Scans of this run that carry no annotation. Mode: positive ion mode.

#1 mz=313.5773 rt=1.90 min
m/z	abundance
106.961	53.4
145.046	99.3
151.096	61.1
202.022	45.0
228.094	68.2
239.151	58.0
257.229	100.0
268.117	70.4
269.070	52.6
273.238	53.6
294.044	92.1
295.191	55.1
297.204	53.7
299.961	86.9

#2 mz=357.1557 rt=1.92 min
m/z	abundance
133.074	36.0
145.063	100.0
263.056	25.5
269.145	22.8
287.097	28.9
308.052	48.4
311.000	23.4
313.219	33.4
326.079	32.1
335.767	22.5
338.130	51.8
339.239	69.5
340.229	35.6
345.950	23.0

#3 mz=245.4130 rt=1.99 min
m/z	abundance
117.085	16.8
120.055	75.0
131.041	15.3
185.147	12.8
186.232	60.8
197.868	17.3
200.004	11.2
212.026	29.9
215.002	15.0
217.135	100.0
225.800	34.1
227.840	16.5
230.875	11.3
241.772	11.4

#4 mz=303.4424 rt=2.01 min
m/z	abundance
154.985	18.3
161.009	19.7
163.021	25.6
181.052	23.9
217.041	16.0
225.081	18.4
235.029	16.4
248.065	63.2
259.086	27.6
267.062	18.9
280.762	100.0
284.030	25.8
285.000	43.3
285.181	18.2

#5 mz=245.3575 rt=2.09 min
m/z	abundance
120.083	91.8
161.134	11.1
175.178	10.3
185.023	18.1
186.203	40.0
188.873	12.2
199.056	29.0
200.070	10.6
210.992	9.9
212.018	11.2
213.011	11.5
217.016	100.0
227.104	40.2
227.898	12.9

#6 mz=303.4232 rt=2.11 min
m/z	abundance
163.135	81.8
181.052	61.5
185.897	30.9
243.972	35.4
248.057	100.0
249.034	48.0
256.960	41.4
271.130	63.5
280.750	98.5
281.196	49.5
282.245	34.4
284.107	31.3
285.092	73.6
286.146	69.4

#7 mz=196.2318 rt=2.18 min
m/z	abundance
104.053	20.4
122.960	18.7
135.018	49.5
149.082	9.5
150.948	36.6
152.803	13.1
153.057	23.4
175.084	38.2
176.147	8.7
177.018	100.0
177.899	13.0
178.998	89.2

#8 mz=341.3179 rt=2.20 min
m/z	abundance
109.077	22.9
151.148	27.3
215.928	18.6
240.022	21.5
267.133	25.5
295.080	32.0
295.918	22.5
297.051	22.4
304.114	37.2
312.134	37.1
322.176	44.6
323.110	27.9
324.099	100.0
326.991	23.5

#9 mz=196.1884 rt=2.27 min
m/z	abundance
119.019	44.9
130.959	32.5
134.116	18.6
138.079	4.4
151.053	48.7
152.052	5.2
153.834	19.9
160.960	12.0
164.954	3.5
175.835	1.9
177.101	100.0
177.865	29.7
179.067	59.2

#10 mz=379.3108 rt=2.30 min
m/z	abundance
187.928	51.7
195.165	31.2
217.036	31.0
228.116	30.9
247.968	43.0
251.111	34.2
268.011	32.6
317.940	33.6
334.111	76.5
356.943	66.5
359.179	44.9
360.139	32.6
361.067	100.0
362.836	55.8

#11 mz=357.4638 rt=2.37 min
m/z	abundance
133.076	82.6
145.023	65.6
177.027	31.3
189.036	28.1
247.154	30.1
251.083	31.0
269.118	29.2
283.865	29.1
284.227	26.6
328.219	43.0
339.101	100.0
339.325	56.0
340.075	44.8
344.054	26.0

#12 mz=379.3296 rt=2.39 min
m/z	abundance
225.132	51.1
227.058	66.8
251.073	78.0
293.145	100.0
295.190	73.6
309.334	49.9
317.116	58.2
319.049	56.6
326.023	64.8
334.103	98.3
346.022	67.5
361.024	89.3
362.259	79.6
366.366	53.3

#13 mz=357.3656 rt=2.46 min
m/z	abundance
133.077	89.1
134.011	31.6
145.088	100.0
193.981	36.4
207.039	84.2
250.040	60.5
251.126	68.4
269.070	76.5
283.298	31.8
313.144	49.1
320.756	37.1
337.924	47.3
339.017	35.8
340.091	38.8

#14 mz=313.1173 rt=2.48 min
m/z	abundance
101.054	20.9
109.129	44.8
111.124	28.4
144.919	19.1
174.960	19.4
177.033	35.3
189.014	21.9
207.042	100.0
239.105	24.6
251.198	24.0
257.252	35.2
269.084	22.4
293.070	59.8
295.172	57.4

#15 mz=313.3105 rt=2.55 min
m/z	abundance
109.134	82.2
133.030	53.8
139.039	31.0
145.111	29.4
145.959	27.7
151.992	28.1
170.986	25.4
187.071	34.3
207.109	20.6
237.045	53.5
257.235	100.0
263.233	20.5
293.004	25.9
295.016	34.1

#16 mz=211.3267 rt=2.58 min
m/z	abundance
122.052	11.7
153.037	10.6
162.991	82.0
173.147	27.3
175.007	66.2
180.930	90.5
191.052	66.0
192.031	100.0
192.932	24.5
193.090	11.9
193.972	40.7

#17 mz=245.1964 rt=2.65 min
m/z	abundance
103.103	13.0
120.016	79.9
171.991	18.6
181.962	21.9
183.046	16.4
186.113	39.4
195.834	11.8
200.866	10.4
210.953	29.5
215.095	25.3
217.098	100.0
226.757	10.9
227.166	99.4
243.256	19.4

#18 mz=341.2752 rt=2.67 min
m/z	abundance
109.097	100.0
167.116	97.3
225.971	59.8
228.022	53.4
247.289	55.1
278.992	81.2
279.773	80.1
282.193	68.2
293.934	64.3
304.280	69.7
323.332	65.3
323.908	56.2
324.928	62.0
336.152	78.4

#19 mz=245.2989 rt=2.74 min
m/z	abundance
120.040	100.0
121.015	7.7
131.039	10.6
133.053	7.3
159.113	17.6
172.902	8.0
186.150	32.4
187.022	11.0
198.897	10.8
208.090	9.5
209.122	12.6
215.076	35.7
217.091	92.0
228.988	8.5

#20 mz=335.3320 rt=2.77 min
m/z	abundance
186.147	29.7
230.147	44.7
263.866	28.7
269.959	33.2
277.059	27.6
298.869	46.4
303.158	44.2
305.018	28.6
315.310	58.2
316.068	57.8
317.055	89.1
318.008	100.0
331.831	29.1
332.179	40.7

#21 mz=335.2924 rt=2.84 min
m/z	abundance
121.095	43.8
137.053	41.3
197.964	58.8
261.053	66.8
274.982	89.9
278.928	41.0
282.972	42.8
301.085	52.8
304.867	53.7
316.089	100.0
317.096	96.8
318.070	83.3
332.307	39.9
333.212	44.6

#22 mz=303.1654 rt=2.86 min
m/z	abundance
163.092	24.9
166.033	29.9
181.029	32.4
191.025	18.4
194.952	13.1
235.032	15.7
247.965	19.9
257.186	22.6
259.177	22.9
278.780	21.6
280.777	100.0
283.139	12.8
284.055	15.6
285.084	30.9

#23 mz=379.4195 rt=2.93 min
m/z	abundance
136.006	44.4
173.086	20.7
239.116	22.1
253.090	27.5
268.012	100.0
304.116	23.1
334.068	87.2
334.930	23.0
344.277	25.4
359.836	25.6
360.074	40.1
362.020	68.8
362.954	21.6
370.180	35.0

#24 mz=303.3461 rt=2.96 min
m/z	abundance
163.058	30.4
166.180	27.6
180.983	19.1
225.155	15.1
234.055	13.6
234.969	22.0
248.070	55.4
259.063	23.0
278.782	15.3
280.759	100.0
284.059	22.0
285.026	69.6
285.288	20.8
285.872	13.3

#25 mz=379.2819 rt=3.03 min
m/z	abundance
197.106	26.0
199.093	24.1
226.179	25.0
251.116	37.0
252.121	25.0
253.058	23.9
268.035	100.0
271.054	28.8
280.104	29.9
334.172	76.6
348.033	26.2
360.104	32.0
360.880	41.7
361.984	56.9

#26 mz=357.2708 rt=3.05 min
m/z	abundance
101.101	15.7
133.044	100.0
145.061	63.3
171.076	10.0
177.038	18.5
189.031	29.7
195.077	35.8
207.040	26.8
215.008	10.1
251.065	31.0
295.103	15.9
313.133	32.1
339.232	18.2
340.011	11.2

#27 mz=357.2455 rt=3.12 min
m/z	abundance
133.060	100.0
145.073	63.6
177.000	29.4
189.075	28.3
195.065	39.9
207.030	26.7
251.086	45.1
295.154	22.0
307.973	16.0
311.069	17.6
313.031	23.4
337.984	17.3
339.221	46.9
341.019	15.9

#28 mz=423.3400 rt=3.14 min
m/z	abundance
148.985	42.8
281.137	57.8
334.180	65.8
339.175	40.3
361.988	100.0
362.929	55.8
379.174	97.2
380.292	49.6
386.146	58.5
387.938	40.4
405.065	45.0
406.240	54.3
406.889	49.2
421.652	89.2

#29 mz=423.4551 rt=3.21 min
m/z	abundance
239.075	31.8
240.013	35.4
261.064	30.8
287.173	26.9
341.084	26.4
361.264	31.5
363.038	30.3
379.147	100.0
379.897	29.3
391.011	48.7
392.054	38.3
394.978	36.1
405.151	78.2
406.059	73.5

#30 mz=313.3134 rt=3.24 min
m/z	abundance
133.080	100.0
145.023	45.2
151.088	23.4
163.086	19.7
177.028	13.7
189.077	18.4
207.048	61.8
224.999	17.6
238.043	13.2
251.048	26.7
252.996	19.2
269.120	11.9
281.059	13.4
295.077	25.3

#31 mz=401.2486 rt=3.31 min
m/z	abundance
133.078	100.0
145.088	47.6
151.013	15.7
163.046	15.3
177.056	32.5
189.062	25.4
195.116	23.9
207.007	16.6
239.047	15.1
251.056	22.7
295.122	16.9
313.093	39.3
357.097	46.9
383.153	23.5

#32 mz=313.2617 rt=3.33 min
m/z	abundance
101.068	41.7
133.074	100.0
144.990	64.6
151.036	25.2
189.044	19.6
194.991	16.9
207.055	37.1
225.094	18.9
237.956	20.4
248.978	16.7
251.982	19.4
257.192	15.6
269.176	40.2
295.082	18.3

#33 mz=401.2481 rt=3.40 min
m/z	abundance
133.059	100.0
145.027	68.8
177.006	49.0
188.986	32.6
195.066	52.6
207.079	34.8
215.033	16.8
251.115	43.1
295.151	45.9
313.090	42.1
339.176	13.4
357.135	72.2
358.171	11.6
383.124	26.0

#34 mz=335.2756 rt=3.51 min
m/z	abundance
169.866	28.5
186.912	22.9
246.089	77.8
260.097	24.2
273.083	23.4
281.053	22.7
290.926	68.1
302.038	24.1
315.264	30.2
315.854	100.0
316.141	38.9
317.083	71.9
318.088	83.8
319.171	60.0

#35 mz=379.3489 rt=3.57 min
m/z	abundance
136.065	49.5
192.928	37.8
221.084	66.4
248.024	47.9
251.022	40.7
309.090	50.8
334.002	36.7
335.119	49.8
350.081	54.4
359.077	49.1
360.144	100.0
361.224	41.8
362.068	67.9
373.806	92.6

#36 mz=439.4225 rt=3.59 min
m/z	abundance
263.009	50.6
305.975	31.8
307.102	43.0
351.043	100.0
377.151	96.6
379.208	53.7
395.097	73.6
419.953	44.0
420.141	39.6
421.063	91.9
421.264	56.6
421.926	35.8
422.260	59.1
423.042	35.8

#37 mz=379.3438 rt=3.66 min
m/z	abundance
167.022	27.2
248.100	26.9
266.241	52.5
309.803	25.5
320.679	51.4
322.116	38.4
329.834	38.1
333.249	29.0
342.094	42.7
342.780	36.4
346.816	100.0
350.274	24.1
360.908	38.5
361.129	56.0

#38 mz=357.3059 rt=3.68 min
m/z	abundance
133.051	100.0
134.052	6.4
145.049	58.8
163.018	20.2
170.969	9.1
177.058	20.2
189.029	36.6
195.037	28.1
207.150	14.5
251.065	52.1
269.172	17.7
295.123	13.6
313.093	25.9
339.090	9.8

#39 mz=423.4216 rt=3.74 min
m/z	abundance
205.116	17.8
239.074	22.0
240.959	20.4
334.998	43.6
336.161	20.8
338.209	22.8
359.022	17.4
377.228	22.1
379.188	99.5
380.217	32.9
394.240	25.9
404.239	100.0
406.066	23.6
415.496	61.5

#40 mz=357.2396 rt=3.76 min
m/z	abundance
133.030	100.0
145.060	47.8
171.070	19.1
177.074	12.9
188.986	15.7
195.055	27.6
207.031	14.9
215.031	18.2
251.103	39.1
269.016	13.6
295.091	8.5
313.172	16.4
337.112	10.7
339.098	14.6

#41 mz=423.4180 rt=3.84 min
m/z	abundance
218.084	19.8
248.928	20.0
273.071	37.0
325.178	14.0
348.116	18.7
351.921	24.8
358.139	21.5
362.116	19.0
379.132	100.0
380.303	28.0
381.180	15.9
393.178	15.1
404.179	28.4
405.933	21.7

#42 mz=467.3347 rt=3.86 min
m/z	abundance
310.084	9.4
350.178	11.1
405.175	21.5
411.931	10.1
414.054	12.9
420.984	10.6
423.183	85.7
424.150	45.8
445.200	15.4
446.195	23.1
447.196	100.0
448.227	45.5
449.161	24.1
449.339	8.7

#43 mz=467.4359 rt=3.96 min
m/z	abundance
157.040	87.6
258.084	43.4
302.116	35.8
304.959	32.1
317.090	64.8
334.961	53.5
377.147	43.5
379.180	92.6
421.053	33.6
423.194	100.0
439.024	27.0
448.149	51.1
448.803	39.8
449.149	64.6

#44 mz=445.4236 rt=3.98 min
m/z	abundance
133.086	100.0
145.055	67.2
177.063	75.9
189.073	30.2
195.061	30.1
207.034	26.4
215.101	36.9
221.068	18.2
239.090	44.5
251.108	84.6
295.101	46.8
339.093	39.1
357.157	80.7
401.191	68.1

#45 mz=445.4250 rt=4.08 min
m/z	abundance
133.078	100.0
145.060	43.3
171.073	21.7
177.035	47.5
188.894	24.5
195.159	23.5
215.056	50.0
239.116	49.5
251.060	47.3
295.076	44.1
339.090	56.9
357.115	50.2
401.190	62.1
427.171	34.9

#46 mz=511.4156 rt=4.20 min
m/z	abundance
171.053	9.8
212.991	6.5
255.084	9.1
261.022	13.5
291.180	13.9
338.928	7.6
361.117	10.3
379.104	36.9
405.234	6.7
423.004	16.2
449.021	31.0
467.198	100.0
468.199	13.0
493.287	15.0

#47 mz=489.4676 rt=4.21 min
m/z	abundance
145.061	35.6
177.056	38.5
189.046	39.7
207.107	20.8
215.107	40.0
221.123	22.4
239.068	26.0
251.091	50.8
295.098	53.5
339.139	35.1
357.169	20.6
401.187	100.0
445.187	75.9
471.199	27.6

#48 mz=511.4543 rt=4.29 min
m/z	abundance
273.098	13.1
305.133	17.9
317.027	15.2
320.084	21.4
361.245	13.0
377.022	16.1
423.133	18.0
449.265	13.3
467.162	100.0
468.225	28.2
472.897	11.8
493.023	16.5
493.317	33.4
494.147	21.4

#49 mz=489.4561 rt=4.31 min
m/z	abundance
171.062	22.8
177.080	100.0
189.079	32.0
195.112	33.3
215.134	61.9
239.113	53.4
251.075	44.0
283.119	49.0
295.096	81.2
339.139	48.9
383.162	43.4
401.139	68.9
445.211	68.5
471.249	25.5

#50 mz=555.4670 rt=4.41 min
m/z	abundance
261.147	10.4
272.991	13.3
303.116	9.3
317.053	27.5
405.178	9.0
449.161	9.3
466.116	14.0
467.181	13.6
494.276	13.2
495.522	21.3
511.232	100.0
512.285	14.5
537.109	21.5
537.464	9.8

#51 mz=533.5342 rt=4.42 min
m/z	abundance
176.979	56.4
188.889	25.8
215.070	52.1
221.071	49.6
239.124	65.9
251.058	44.9
279.013	27.5
295.151	21.5
339.083	39.3
372.053	27.3
383.195	27.3
427.186	18.7
445.240	100.0
489.243	65.2

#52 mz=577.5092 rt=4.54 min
m/z	abundance
176.949	74.0
188.940	36.8
215.090	63.3
221.031	32.1
239.040	54.1
277.018	27.0
283.119	62.9
295.124	43.2
327.182	34.9
339.073	35.3
357.144	49.0
383.142	42.3
489.270	81.7
533.290	100.0

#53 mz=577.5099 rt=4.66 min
m/z	abundance
177.043	56.6
188.962	21.8
215.075	52.0
239.088	28.1
283.078	24.5
295.017	37.6
327.061	36.6
327.216	23.7
339.220	31.2
383.162	22.8
445.167	29.2
489.205	100.0
515.156	31.1
533.212	55.3

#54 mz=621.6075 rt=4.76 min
m/z	abundance
177.069	79.9
215.092	61.3
221.062	39.7
239.068	83.8
283.068	40.4
295.101	40.9
327.096	41.7
340.192	34.6
383.136	44.6
471.183	37.3
489.211	37.5
515.286	40.5
533.204	99.8
577.270	100.0

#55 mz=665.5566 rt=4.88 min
m/z	abundance
215.026	50.8
221.053	87.4
239.068	53.5
283.120	62.0
309.127	41.8
339.091	39.1
383.250	63.1
445.134	55.0
471.196	50.9
533.352	37.5
577.241	100.0
607.303	54.5
621.268	90.8
647.210	53.1

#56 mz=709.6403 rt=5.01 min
m/z	abundance
239.061	57.0
265.093	56.5
276.889	32.2
283.056	62.2
295.110	34.9
415.263	41.4
427.189	52.6
471.192	51.0
584.944	45.8
621.064	98.1
621.290	50.0
665.250	100.0
690.987	39.5
691.297	39.4

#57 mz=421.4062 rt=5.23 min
m/z	abundance
133.141	100.0
145.104	69.8
177.107	63.3
192.059	43.1
236.046	71.5
258.123	48.4
280.094	38.4
327.109	64.2
339.136	39.2
371.221	45.3
377.194	69.0
403.119	65.1
410.681	99.3
411.163	59.7

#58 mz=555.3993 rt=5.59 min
m/z	abundance
214.022	22.4
467.268	32.9
491.527	32.5
493.375	22.8
510.122	22.5
511.245	100.0
516.085	23.4
518.772	22.1
522.160	21.4
534.243	31.1
535.285	21.7
536.172	37.9
536.942	29.7
537.182	57.4

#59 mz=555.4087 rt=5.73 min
m/z	abundance
305.127	26.0
333.015	19.9
405.057	22.1
423.143	24.9
449.128	20.6
493.237	33.6
511.146	100.0
512.282	19.3
523.050	19.0
524.022	19.6
536.065	46.2
537.264	18.8
538.928	18.2
545.960	23.2

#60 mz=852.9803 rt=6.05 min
m/z	abundance
380.338	2.8
398.308	20.4
399.323	4.5
560.373	3.7
561.356	1.7
706.432	100.0
707.416	43.0
708.429	9.7
709.411	2.3

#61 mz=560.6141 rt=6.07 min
m/z	abundance
253.153	5.5
254.147	4.1
364.397	2.8
367.209	3.1
380.388	13.9
381.339	4.6
385.267	3.0
398.318	100.0
399.297	21.6
453.182	3.3
460.959	2.7
506.116	3.9
545.334	3.5
558.897	3.0

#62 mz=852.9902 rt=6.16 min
m/z	abundance
366.250	1.2
380.325	3.2
398.347	23.4
399.355	10.3
400.321	1.2
560.377	3.1
561.322	2.2
706.442	100.0
707.391	49.9
708.418	12.6
850.443	1.3

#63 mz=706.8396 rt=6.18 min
m/z	abundance
366.273	3.3
367.296	1.5
380.334	7.8
381.292	2.1
384.326	2.6
398.303	59.0
399.334	11.9
400.312	1.8
507.209	1.2
560.352	100.0
561.328	44.5
562.327	10.6
644.992	1.6
704.303	1.3

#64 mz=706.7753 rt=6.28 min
m/z	abundance
366.310	6.7
380.302	7.6
398.300	52.1
399.323	19.4
560.342	100.0
561.342	39.2
562.395	6.8
615.136	2.1
643.120	2.8
674.383	2.0
688.255	5.1
689.112	2.4
689.473	2.9
704.331	6.9

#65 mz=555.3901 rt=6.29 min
m/z	abundance
291.938	16.7
299.968	16.7
379.002	18.0
423.096	26.9
467.238	47.1
493.149	29.1
506.928	23.1
511.236	100.0
512.282	26.7
521.136	15.8
535.956	17.8
536.302	46.2
537.248	27.0
538.177	53.8

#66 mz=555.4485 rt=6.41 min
m/z	abundance
303.238	24.4
317.068	20.2
361.184	20.1
469.273	23.6
493.145	55.5
496.065	24.8
511.197	100.0
512.281	22.5
514.653	20.1
533.573	24.8
536.238	59.0
536.974	21.0
537.181	24.7
539.102	36.7

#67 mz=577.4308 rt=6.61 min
m/z	abundance
177.046	66.9
188.975	44.7
215.076	78.4
221.046	45.8
239.089	100.0
251.108	51.6
283.094	40.8
295.063	46.6
313.104	67.4
489.148	93.5
533.136	89.8
540.243	37.8
542.110	37.2
559.212	96.9

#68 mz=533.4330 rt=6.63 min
m/z	abundance
171.094	25.1
177.070	46.4
188.997	23.1
195.058	26.6
215.073	32.4
239.039	64.3
251.011	38.7
283.088	61.9
295.075	44.0
383.209	27.9
445.218	100.0
489.201	61.3
514.165	34.1
515.236	41.7

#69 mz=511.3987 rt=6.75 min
m/z	abundance
227.053	24.6
339.083	23.5
363.144	18.4
437.368	29.4
441.135	25.5
467.212	100.0
468.081	41.3
491.227	21.3
491.844	18.3
492.257	62.4
493.121	60.1
494.187	64.4
495.155	30.9
495.398	21.3

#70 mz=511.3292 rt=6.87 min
m/z	abundance
329.210	42.3
347.075	37.5
361.120	36.9
442.116	41.3
443.081	48.0
449.160	31.8
465.059	32.9
467.171	78.6
478.114	31.9
491.263	35.9
492.238	100.0
493.177	89.1
494.077	34.9
494.336	38.1

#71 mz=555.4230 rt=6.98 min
m/z	abundance
301.106	15.1
412.166	15.7
449.131	25.3
490.868	19.1
511.159	100.0
518.048	23.9
522.201	15.5
535.115	17.4
537.121	28.7
537.964	20.9
538.239	20.9
539.260	20.1
546.148	18.7
553.244	17.9

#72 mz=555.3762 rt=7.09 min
m/z	abundance
261.027	26.6
380.294	19.0
411.789	16.2
423.253	16.0
424.147	16.0
467.175	35.7
487.553	17.1
493.201	26.7
494.186	16.8
511.261	100.0
525.274	16.2
536.226	28.1
537.236	25.2
538.164	23.3

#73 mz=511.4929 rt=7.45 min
m/z	abundance
365.305	26.3
369.243	39.8
405.181	18.8
441.143	36.9
449.167	25.6
450.188	25.2
451.920	18.6
467.169	100.0
468.220	60.1
476.203	29.7
492.212	60.5
493.177	55.2
494.225	25.0
495.200	23.6

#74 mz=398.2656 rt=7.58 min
m/z	abundance
166.126	21.0
183.009	54.8
253.143	7.6
259.041	10.8
283.068	8.5
295.111	42.3
311.148	15.1
313.080	7.8
361.122	8.9
378.234	14.9
379.180	38.6
380.200	8.1
388.142	27.2
396.280	100.0

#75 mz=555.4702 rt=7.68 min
m/z	abundance
356.178	16.7
416.928	20.3
423.245	63.6
429.178	15.4
449.047	19.4
450.272	16.3
467.214	23.8
491.212	20.5
511.217	100.0
512.393	16.0
536.261	25.9
537.252	25.5
538.268	32.6
547.616	21.7

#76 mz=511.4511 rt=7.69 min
m/z	abundance
241.114	34.7
295.038	26.7
353.184	31.7
441.158	85.5
449.205	40.3
452.072	26.3
467.206	100.0
473.785	26.5
491.075	28.2
491.966	37.5
492.219	29.3
493.212	69.1
494.192	55.8
495.171	36.6

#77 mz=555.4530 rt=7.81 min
m/z	abundance
154.991	28.0
424.137	52.8
425.041	31.2
425.308	27.2
494.290	28.4
496.897	25.8
511.143	100.0
511.317	47.1
512.145	50.4
526.962	28.7
536.295	63.6
537.353	24.1
538.073	27.2
553.296	44.8

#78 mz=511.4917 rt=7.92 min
m/z	abundance
199.022	30.5
414.897	34.3
422.217	27.8
424.274	26.7
467.229	100.0
468.181	28.8
476.097	54.8
492.073	40.7
493.092	36.4
493.269	94.0
494.109	54.1
495.032	30.8
495.300	46.1
497.990	31.3

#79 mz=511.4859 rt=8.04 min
m/z	abundance
233.021	27.1
233.181	17.8
260.980	30.7
392.080	29.2
405.155	22.8
451.099	20.2
467.318	43.5
488.053	18.1
492.159	16.7
493.226	100.0
494.121	15.8
494.335	26.7
495.204	18.3
500.584	15.1

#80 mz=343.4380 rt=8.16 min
m/z	abundance
173.194	1.7
240.178	100.0
241.117	7.3
242.235	2.0
253.117	1.5
254.196	1.6
292.291	11.2
310.274	10.7
311.301	1.8
322.210	2.2
323.993	1.8
325.213	3.6
326.048	1.9
340.054	1.8

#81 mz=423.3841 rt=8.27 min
m/z	abundance
175.054	3.6
251.064	6.7
295.153	3.8
355.120	100.0
356.141	17.3
363.172	4.2
367.054	6.2
381.026	3.8
387.282	5.0
395.201	9.5
403.242	11.9
404.226	6.7
405.211	27.1
406.231	5.2

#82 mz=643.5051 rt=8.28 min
m/z	abundance
329.178	14.7
330.061	9.9
331.179	9.2
333.118	9.7
348.093	100.0
349.111	35.9
464.985	13.0
467.158	10.9
555.250	9.3
599.254	23.1
600.198	16.9
623.285	10.4
624.235	10.7
625.330	12.9

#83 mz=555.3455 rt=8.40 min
m/z	abundance
184.057	38.9
185.003	33.5
392.055	36.4
405.107	25.4
410.812	33.3
493.158	31.6
511.216	88.3
519.302	36.5
535.223	100.0
536.150	43.0
536.395	37.0
537.133	57.2
538.178	24.6
539.069	25.6

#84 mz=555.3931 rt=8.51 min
m/z	abundance
405.160	39.0
467.231	52.9
483.211	41.7
493.195	40.4
500.430	28.9
511.222	100.0
512.225	31.2
519.291	39.8
535.290	43.0
536.178	61.4
537.222	44.8
538.275	28.8
539.325	49.7
542.899	33.0

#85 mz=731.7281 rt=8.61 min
m/z	abundance
220.041	8.7
305.148	2.4
355.099	16.7
395.177	20.8
396.206	8.2
423.168	100.0
424.151	21.8
425.287	2.9
500.226	20.5
501.173	5.5
536.224	6.8
663.252	10.5
664.248	6.0
714.356	2.1

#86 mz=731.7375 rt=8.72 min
m/z	abundance
220.023	9.4
305.151	4.3
341.152	21.2
342.185	4.2
363.214	4.4
369.144	100.0
370.132	10.3
395.196	7.6
423.175	24.8
424.156	4.0
482.205	6.8
554.277	9.5
555.260	7.4
663.244	9.2

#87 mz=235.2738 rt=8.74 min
m/z	abundance
119.003	24.0
131.048	52.2
147.055	35.1
157.053	62.4
157.188	24.5
159.116	68.1
175.144	67.9
176.078	28.2
179.045	30.8
185.071	38.6
189.087	56.7
191.134	100.0
202.966	57.4
217.002	28.4

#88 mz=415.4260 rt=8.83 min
m/z	abundance
115.099	3.0
119.077	100.0
120.022	6.0
127.008	7.7
133.037	14.4
134.135	3.0
246.929	5.6
259.045	13.0
277.056	12.9
279.153	5.0
295.073	38.8
295.999	3.8
396.796	3.9
397.136	25.2

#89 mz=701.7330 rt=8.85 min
m/z	abundance
311.141	11.9
312.165	4.4
325.119	5.1
339.100	100.0
340.089	14.2
393.143	19.1
423.210	10.4
452.169	8.5
453.196	4.8
524.283	15.4
525.319	4.9
633.295	9.2
633.867	4.1
684.240	5.8

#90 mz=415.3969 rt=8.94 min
m/z	abundance
119.050	100.0
120.037	4.2
127.010	11.3
133.056	20.4
151.083	6.2
201.082	4.9
277.119	15.8
279.205	7.1
295.047	32.3
342.243	6.5
396.200	12.7
397.123	16.0
397.300	5.3
398.109	4.3

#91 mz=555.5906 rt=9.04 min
m/z	abundance
261.067	11.6
296.167	9.5
330.071	10.5
344.138	54.9
344.935	10.8
397.945	13.2
443.138	28.1
456.697	10.5
457.189	100.0
511.259	38.6
512.166	10.0
528.288	9.9
536.287	12.2
537.235	9.1

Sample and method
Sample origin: Fungi
Instrument: amaZon X
Preparation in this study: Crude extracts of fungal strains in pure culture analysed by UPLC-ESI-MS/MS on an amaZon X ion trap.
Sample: material: crude extract of pure fungal culture; setting: root endosphere isolate; method: UPLC-ESI-MS/MS, amaZon X
Project: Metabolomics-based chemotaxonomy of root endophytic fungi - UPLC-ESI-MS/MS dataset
